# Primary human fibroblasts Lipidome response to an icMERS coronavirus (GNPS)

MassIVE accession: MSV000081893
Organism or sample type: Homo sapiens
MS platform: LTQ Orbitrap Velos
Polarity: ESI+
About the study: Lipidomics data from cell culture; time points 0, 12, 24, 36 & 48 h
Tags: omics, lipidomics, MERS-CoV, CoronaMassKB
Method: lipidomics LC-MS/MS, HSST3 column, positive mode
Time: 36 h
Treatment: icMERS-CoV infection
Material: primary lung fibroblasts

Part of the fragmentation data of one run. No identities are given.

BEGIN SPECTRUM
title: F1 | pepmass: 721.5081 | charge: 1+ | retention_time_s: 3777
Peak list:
184.090 <100>
185.063 <8>
476.577 <6>
520.713 <2>
521.634 <3>
535.714 <2>
579.736 <7>
580.776 <14>
589.788 <3>
590.710 <3>
624.869 <3>
632.856 <2>
647.732 <2>
659.721 <2>
660.809 <5>
661.815 <7>
662.784 <3>
663.689 <3>
665.687 <3>
674.917 <2>
676.835 <2>
685.941 <5>
686.825 <5>
688.862 <4>
689.792 <3>
702.793 <29>
703.775 <28>
704.767 <10>
END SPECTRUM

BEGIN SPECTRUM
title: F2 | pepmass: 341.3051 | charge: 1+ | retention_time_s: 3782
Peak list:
81.077 <11>
83.069 <8>
85.072 <6>
95.088 <19>
97.084 <20>
99.045 <3>
103.118 <2>
109.110 <17>
111.088 <13>
123.084 <15>
125.074 <4>
137.093 <10>
139.140 <2>
151.093 <7>
153.118 <2>
165.136 <4>
167.197 <2>
187.144 <2>
193.247 <3>
201.219 <2>
209.190 <2>
267.244 <52>
285.281 <100>
299.289 <2>
305.287 <2>
323.297 <10>
325.005 <8>
326.029 <3>
END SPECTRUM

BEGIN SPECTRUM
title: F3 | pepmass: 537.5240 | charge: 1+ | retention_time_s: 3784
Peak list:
113.097 <2>
123.063 <1>
127.087 <2>
141.003 <4>
155.069 <3>
169.106 <3>
183.216 <2>
225.207 <7>
239.258 <4>
253.268 <2>
254.304 <2>
257.315 <2>
267.236 <2>
281.256 <33>
282.183 <14>
284.357 <3>
297.292 <7>
298.332 <1>
299.294 <4>
501.597 <4>
502.937 <1>
504.167 <25>
508.699 <4>
518.678 <14>
519.992 <100>
520.826 <2>
END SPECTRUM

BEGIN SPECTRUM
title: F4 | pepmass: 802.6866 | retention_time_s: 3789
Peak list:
184.079 <100>
185.091 <12>
661.775 <2>
759.770 <2>
784.803 <30>
END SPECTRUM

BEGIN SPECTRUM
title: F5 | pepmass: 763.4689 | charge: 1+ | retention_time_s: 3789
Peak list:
184.020 <82>
185.009 <9>
186.105 <2>
209.145 <2>
281.029 <6>
282.109 <5>
283.007 <12>
284.084 <8>
285.104 <3>
322.019 <20>
343.109 <2>
357.081 <2>
358.125 <2>
389.443 <37>
407.409 <100>
431.096 <4>
432.122 <6>
433.168 <6>
434.138 <3>
504.253 <2>
505.163 <8>
506.137 <18>
507.176 <10>
508.140 <12>
524.529 <2>
578.609 <11>
744.940 <6>
746.365 <49>
END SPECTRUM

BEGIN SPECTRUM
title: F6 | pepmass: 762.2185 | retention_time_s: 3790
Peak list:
184.112 <100>
185.090 <13>
281.110 <12>
282.108 <14>
283.088 <18>
284.140 <7>
285.141 <4>
342.154 <2>
343.073 <5>
344.160 <2>
356.153 <2>
357.149 <4>
359.151 <2>
417.223 <2>
429.224 <3>
430.197 <5>
431.211 <18>
432.263 <8>
433.258 <10>
503.255 <4>
504.245 <7>
505.229 <22>
506.227 <19>
507.214 <28>
577.768 <4>
620.814 <4>
743.902 <6>
745.120 <6>
END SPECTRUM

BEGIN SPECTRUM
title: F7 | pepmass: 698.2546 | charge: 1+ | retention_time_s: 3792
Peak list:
147.065 <3>
149.045 <63>
167.055 <21>
207.032 <6>
209.011 <3>
221.084 <100>
223.063 <1>
225.043 <91>
227.022 <4>
239.095 <69>
267.267 <1>
281.051 <33>
285.009 <2>
295.103 <45>
299.061 <55>
311.294 <6>
312.297 <6>
313.113 <9>
341.017 <2>
355.069 <13>
359.028 <3>
369.121 <20>
415.036 <2>
END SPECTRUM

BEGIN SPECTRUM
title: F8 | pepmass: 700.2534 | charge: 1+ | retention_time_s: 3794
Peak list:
149.045 <84>
150.044 <9>
151.041 <15>
167.055 <25>
207.032 <6>
221.084 <100>
222.085 <27>
223.080 <34>
225.043 <97>
226.043 <24>
227.039 <30>
239.094 <64>
240.095 <18>
241.091 <21>
281.051 <25>
282.051 <9>
283.048 <13>
295.103 <26>
296.103 <14>
297.100 <19>
299.061 <43>
300.062 <19>
301.059 <25>
355.069 <7>
357.067 <8>
369.121 <9>
370.122 <6>
371.120 <10>
END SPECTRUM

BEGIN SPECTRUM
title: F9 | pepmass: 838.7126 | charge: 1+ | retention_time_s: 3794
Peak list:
104.107 <1>
125.000 <6>
146.982 <12>
184.073 <100>
185.077 <3>
633.574 <1>
655.623 <4>
773.546 <1>
END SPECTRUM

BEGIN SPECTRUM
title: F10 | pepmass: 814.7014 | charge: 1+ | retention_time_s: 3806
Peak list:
184.074 <100>
185.035 <17>
590.710 <1>
607.859 <1>
616.914 <2>
627.782 <1>
629.770 <22>
630.841 <2>
632.898 <1>
634.224 <3>
634.874 <9>
652.682 <5>
673.802 <11>
702.740 <1>
729.353 <1>
737.835 <2>
740.662 <2>
755.749 <6>
756.991 <1>
771.804 <1>
794.909 <1>
796.299 <6>
796.932 <94>
798.272 <2>
800.007 <1>
END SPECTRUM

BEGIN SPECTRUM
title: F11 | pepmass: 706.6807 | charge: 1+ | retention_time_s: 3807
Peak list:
183.998 <100>
383.420 <3>
409.446 <3>
450.316 <3>
453.401 <5>
454.412 <3>
520.691 <7>
521.652 <6>
565.667 <33>
579.408 <29>
580.495 <31>
588.548 <3>
601.752 <4>
618.831 <3>
630.767 <36>
633.747 <3>
645.688 <4>
646.681 <4>
648.682 <66>
649.797 <6>
650.651 <5>
658.899 <4>
670.748 <6>
671.813 <14>
674.767 <6>
687.869 <20>
688.740 <65>
689.705 <38>
END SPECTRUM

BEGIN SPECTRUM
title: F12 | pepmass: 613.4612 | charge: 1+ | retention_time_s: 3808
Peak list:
118.123 <2>
132.138 <2>
264.268 <89>
265.272 <47>
296.331 <3>
328.321 <2>
333.148 <2>
352.394 <2>
356.352 <4>
357.355 <2>
370.367 <3>
384.384 <7>
385.387 <2>
389.211 <14>
390.373 <2>
398.399 <4>
412.415 <4>
426.431 <2>
445.274 <100>
482.530 <12>
483.325 <5>
496.545 <26>
500.328 <29>
501.336 <98>
539.387 <15>
550.592 <9>
557.399 <74>
613.463 <20>
END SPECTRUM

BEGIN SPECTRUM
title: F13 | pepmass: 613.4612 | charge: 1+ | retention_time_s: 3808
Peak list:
264.323 <46>
265.302 <10>
356.327 <2>
357.235 <1>
370.454 <1>
384.468 <2>
398.471 <1>
445.357 <4>
482.653 <5>
496.685 <14>
501.462 <29>
539.452 <3>
550.716 <11>
556.127 <1>
557.497 <100>
558.304 <4>
594.738 <9>
595.739 <6>
END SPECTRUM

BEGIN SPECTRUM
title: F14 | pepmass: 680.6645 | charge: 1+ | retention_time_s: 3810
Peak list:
282.341 <2>
381.438 <3>
383.392 <13>
407.445 <3>
409.451 <3>
550.807 <2>
568.561 <5>
575.619 <8>
593.728 <15>
603.868 <2>
604.762 <10>
606.369 <3>
607.690 <2>
617.768 <3>
619.815 <3>
620.705 <5>
622.707 <30>
623.612 <5>
624.626 <17>
634.888 <2>
636.402 <3>
644.773 <10>
645.746 <12>
648.651 <3>
650.751 <2>
661.788 <8>
662.766 <100>
663.791 <28>
END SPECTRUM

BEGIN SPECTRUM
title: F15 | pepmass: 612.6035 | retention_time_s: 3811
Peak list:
247.291 <2>
264.322 <100>
264.978 <7>
349.427 <1>
355.136 <3>
356.352 <4>
357.181 <5>
593.762 <5>
594.783 <16>
595.734 <3>
END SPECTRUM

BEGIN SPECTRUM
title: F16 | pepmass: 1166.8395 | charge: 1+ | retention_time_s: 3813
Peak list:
424.486 <8>
539.553 <8>
540.622 <13>
556.471 <14>
559.187 <14>
562.529 <14>
584.978 <12>
590.600 <18>
606.292 <13>
618.808 <14>
710.917 <8>
883.246 <8>
919.878 <8>
937.134 <9>
977.893 <13>
1026.985 <12>
1077.078 <10>
1103.080 <11>
1107.125 <25>
1108.114 <17>
1109.114 <12>
1123.110 <9>
1125.094 <10>
1131.231 <23>
1135.142 <10>
1139.491 <8>
1149.301 <100>
1150.277 <9>
END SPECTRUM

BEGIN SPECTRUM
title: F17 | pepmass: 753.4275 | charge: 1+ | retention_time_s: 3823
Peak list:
340.049 <19>
361.437 <38>
362.384 <1>
378.687 <6>
379.458 <100>
380.085 <3>
392.363 <6>
393.353 <4>
612.754 <1>
622.789 <3>
697.681 <15>
735.092 <7>
736.352 <49>
END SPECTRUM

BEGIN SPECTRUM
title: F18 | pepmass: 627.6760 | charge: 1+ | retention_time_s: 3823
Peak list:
132.138 <19>
496.545 <100>
627.679 <4>
END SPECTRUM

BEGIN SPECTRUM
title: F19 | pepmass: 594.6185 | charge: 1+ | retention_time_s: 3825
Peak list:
239.259 <32>
267.317 <87>
268.288 <4>
295.347 <100>
296.247 <6>
323.389 <62>
324.402 <4>
327.399 <14>
328.404 <24>
534.695 <6>
548.699 <3>
558.781 <2>
565.747 <8>
566.748 <4>
575.809 <13>
576.758 <100>
577.690 <9>
END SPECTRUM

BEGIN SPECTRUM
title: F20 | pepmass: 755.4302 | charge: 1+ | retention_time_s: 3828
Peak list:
332.005 <1>
340.055 <8>
341.153 <8>
342.052 <14>
361.391 <28>
362.449 <10>
363.391 <18>
364.232 <2>
379.384 <73>
380.444 <58>
381.442 <55>
382.330 <2>
470.222 <1>
571.783 <1>
595.426 <1>
603.682 <1>
614.815 <4>
624.887 <7>
643.059 <2>
695.565 <3>
696.639 <3>
698.086 <2>
698.743 <4>
699.727 <1>
712.778 <1>
736.682 <9>
738.271 <100>
END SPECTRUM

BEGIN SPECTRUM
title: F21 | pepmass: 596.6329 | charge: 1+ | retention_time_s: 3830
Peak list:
239.250 <9>
240.280 <7>
267.250 <16>
268.295 <21>
272.293 <30>
295.329 <17>
296.323 <27>
297.293 <5>
300.350 <76>
323.341 <9>
324.364 <17>
328.377 <100>
356.429 <73>
536.579 <8>
560.747 <5>
577.775 <14>
578.746 <58>
579.734 <6>
END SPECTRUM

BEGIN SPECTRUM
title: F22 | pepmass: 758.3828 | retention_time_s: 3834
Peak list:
125.000 <1>
149.045 <4>
167.056 <1>
184.073 <100>
221.084 <3>
225.043 <2>
239.094 <2>
281.051 <5>
299.062 <10>
311.257 <1>
339.289 <10>
341.018 <3>
355.069 <5>
359.028 <5>
367.321 <3>
415.036 <5>
420.323 <2>
429.088 <4>
503.106 <1>
641.662 <1>
758.383 <58>
END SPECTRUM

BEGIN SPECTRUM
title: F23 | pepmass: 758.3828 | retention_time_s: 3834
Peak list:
184.062 <95>
266.983 <4>
281.081 <84>
299.145 <6>
339.420 <16>
341.064 <18>
355.154 <12>
364.405 <5>
367.383 <5>
381.436 <7>
382.442 <4>
390.265 <4>
392.337 <21>
415.180 <7>
420.419 <75>
429.152 <57>
446.448 <5>
448.444 <14>
501.824 <4>
503.181 <100>
617.735 <6>
640.784 <9>
641.912 <7>
698.776 <8>
699.646 <4>
739.833 <28>
740.790 <48>
741.585 <8>
END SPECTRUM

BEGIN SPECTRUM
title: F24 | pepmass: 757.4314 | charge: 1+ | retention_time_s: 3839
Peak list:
184.062 <17>
340.150 <4>
341.183 <3>
342.013 <20>
343.050 <7>
363.447 <32>
365.409 <4>
368.411 <3>
379.429 <32>
380.446 <56>
381.408 <79>
382.451 <18>
573.575 <5>
625.803 <8>
627.583 <4>
640.864 <6>
671.613 <4>
697.509 <25>
698.761 <13>
699.958 <3>
700.833 <3>
701.798 <7>
711.881 <4>
713.848 <5>
721.714 <9>
738.721 <28>
739.844 <94>
740.501 <100>
END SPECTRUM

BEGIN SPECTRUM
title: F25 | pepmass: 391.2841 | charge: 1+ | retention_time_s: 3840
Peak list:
71.094 <7>
113.085 <26>
148.970 <75>
167.035 <15>
251.063 <2>
261.142 <17>
279.144 <100>
279.937 <3>
373.358 <7>
374.259 <1>
END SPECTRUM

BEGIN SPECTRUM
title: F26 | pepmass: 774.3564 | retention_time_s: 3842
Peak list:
184.044 <100>
184.874 <4>
385.400 <2>
390.339 <4>
510.525 <2>
589.830 <3>
632.769 <9>
633.732 <34>
634.704 <1>
642.869 <2>
650.790 <1>
685.716 <1>
713.815 <2>
714.745 <2>
715.989 <2>
716.808 <1>
717.974 <1>
731.690 <4>
738.119 <1>
738.902 <1>
755.909 <12>
756.851 <15>
757.978 <1>
END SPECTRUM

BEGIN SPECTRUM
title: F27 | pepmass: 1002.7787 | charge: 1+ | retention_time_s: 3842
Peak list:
106.889 <4>
125.057 <4>
184.073 <15>
212.250 <4>
220.003 <4>
224.978 <20>
264.987 <7>
265.988 <16>
266.989 <100>
278.186 <4>
324.883 <4>
348.378 <4>
389.954 <4>
417.020 <4>
425.863 <5>
516.452 <5>
559.063 <4>
560.019 <6>
774.732 <5>
END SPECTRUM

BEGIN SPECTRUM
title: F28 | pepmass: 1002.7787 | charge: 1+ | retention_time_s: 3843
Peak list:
266.998 <5>
549.599 <5>
550.678 <6>
603.552 <4>
609.681 <4>
627.674 <4>
629.710 <6>
642.713 <4>
660.775 <30>
678.778 <7>
695.699 <3>
716.766 <4>
734.750 <3>
737.681 <3>
828.982 <4>
840.837 <4>
909.163 <6>
929.031 <5>
940.013 <5>
943.073 <19>
944.966 <10>
958.837 <3>
967.015 <4>
969.150 <3>
971.012 <6>
984.230 <8>
985.008 <100>
986.136 <4>
END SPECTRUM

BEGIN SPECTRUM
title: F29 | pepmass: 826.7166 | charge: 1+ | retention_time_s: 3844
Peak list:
184.026 <68>
185.065 <3>
459.514 <2>
475.281 <2>
538.567 <2>
605.790 <2>
627.752 <4>
641.740 <4>
643.702 <3>
646.760 <8>
683.815 <2>
684.671 <1>
685.728 <100>
686.471 <4>
739.619 <3>
767.068 <6>
767.693 <47>
768.811 <6>
770.630 <7>
782.584 <3>
783.752 <18>
790.794 <4>
791.646 <2>
794.943 <2>
797.291 <4>
798.283 <1>
808.821 <58>
809.814 <4>
END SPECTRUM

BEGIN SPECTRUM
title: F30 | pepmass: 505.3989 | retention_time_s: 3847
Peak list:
109.146 <5>
111.083 <4>
123.043 <3>
125.117 <3>
137.155 <6>
139.174 <3>
141.185 <2>
151.135 <8>
165.176 <5>
179.175 <4>
193.173 <7>
235.289 <3>
281.081 <4>
281.931 <4>
283.196 <5>
306.316 <7>
309.312 <4>
337.407 <5>
375.377 <3>
389.430 <3>
417.319 <5>
429.494 <2>
447.535 <5>
449.506 <4>
459.556 <6>
469.557 <8>
473.562 <7>
487.589 <100>
END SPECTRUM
